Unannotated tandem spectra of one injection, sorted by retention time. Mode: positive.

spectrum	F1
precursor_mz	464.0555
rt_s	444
# MZ, Abund
426.073, 100
428.070, 75
425.038, 27
424.069, 26
424.040, 22
430.065, 15
429.068, 15
427.079, 12
390.098, 11
391.095, 11
425.072, 10
431.071, 9
388.034, 8
429.107, 8
//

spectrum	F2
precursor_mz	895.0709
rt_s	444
# MZ, Abund
458.016, 100
422.040, 84
460.048, 78
462.048, 77
460.014, 76
420.041, 59
464.045, 54
456.021, 45
424.068, 45
459.021, 44
426.068, 42
424.037, 40
461.016, 34
421.041, 29
//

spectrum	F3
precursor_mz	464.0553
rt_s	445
# MZ, Abund
426.071, 100
428.068, 53
427.075, 31
426.032, 27
430.067, 20
429.072, 20
462.046, 17
425.040, 15
432.813, 14
425.089, 12
238.080, 11
424.037, 11
424.063, 11
243.006, 9
//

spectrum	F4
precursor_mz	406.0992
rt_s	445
# MZ, Abund
406.103, 100
404.108, 31
370.125, 31
368.131, 24
108.962, 21
362.083, 15
371.144, 14
120.092, 11
158.076, 10
335.934, 9
122.973, 9
284.287, 9
403.239, 8
138.926, 8
//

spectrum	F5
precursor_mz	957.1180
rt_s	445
# MZ, Abund
522.068, 100
520.071, 68
486.091, 47
524.067, 37
484.096, 35
448.118, 32
450.113, 26
488.087, 23
526.061, 18
521.079, 11
523.066, 11
449.118, 10
422.033, 10
487.097, 10
//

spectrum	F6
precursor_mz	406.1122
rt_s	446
# MZ, Abund
404.108, 100
370.130, 36
368.130, 27
369.129, 11
371.131, 9
372.138, 7
194.048, 7
336.953, 7
196.071, 6
91.057, 6
290.141, 6
110.959, 6
93.069, 5
108.106, 5
//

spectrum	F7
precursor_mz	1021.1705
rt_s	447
# MZ, Abund
522.069, 100
486.090, 82
520.072, 69
523.068, 50
524.065, 48
488.094, 46
484.094, 46
526.066, 32
448.118, 32
450.114, 30
487.094, 28
452.111, 24
525.063, 23
521.068, 15
//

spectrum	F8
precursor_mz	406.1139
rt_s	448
# MZ, Abund
404.109, 100
368.130, 26
370.129, 24
369.134, 6
372.126, 6
371.127, 4
//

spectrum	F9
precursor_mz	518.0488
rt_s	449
# MZ, Abund
482.061, 100
480.063, 62
484.060, 43
485.065, 23
486.092, 23
481.070, 18
483.069, 15
448.118, 10
486.051, 9
516.042, 8
226.960, 6
500.314, 5
344.920, 5
480.154, 5
//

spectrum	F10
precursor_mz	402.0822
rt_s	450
# MZ, Abund
368.130, 100
400.312, 79
400.077, 73
399.305, 45
370.129, 30
370.876, 30
385.240, 30
307.064, 29
145.104, 27
270.018, 27
129.018, 25
151.111, 25
195.055, 24
165.043, 24
//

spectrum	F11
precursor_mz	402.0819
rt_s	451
# MZ, Abund
400.075, 100
399.309, 54
360.056, 28
368.132, 23
194.051, 21
400.311, 20
358.074, 18
196.055, 16
362.065, 16
366.097, 13
370.124, 12
144.917, 11
324.117, 9
147.125, 9
//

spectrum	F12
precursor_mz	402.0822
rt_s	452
# MZ, Abund
368.131, 100
400.078, 85
399.309, 48
194.048, 44
127.032, 37
400.312, 35
196.047, 34
370.142, 30
360.070, 28
105.069, 22
361.167, 21
147.113, 21
238.058, 20
369.134, 19
//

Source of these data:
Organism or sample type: Cyanobacteria
Mass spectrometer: maXis
Preparation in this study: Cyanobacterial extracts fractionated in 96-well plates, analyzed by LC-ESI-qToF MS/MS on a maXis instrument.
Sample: method: LC-ESI-qToF MS/MS, maXis
Dataset: Cyanobacteria
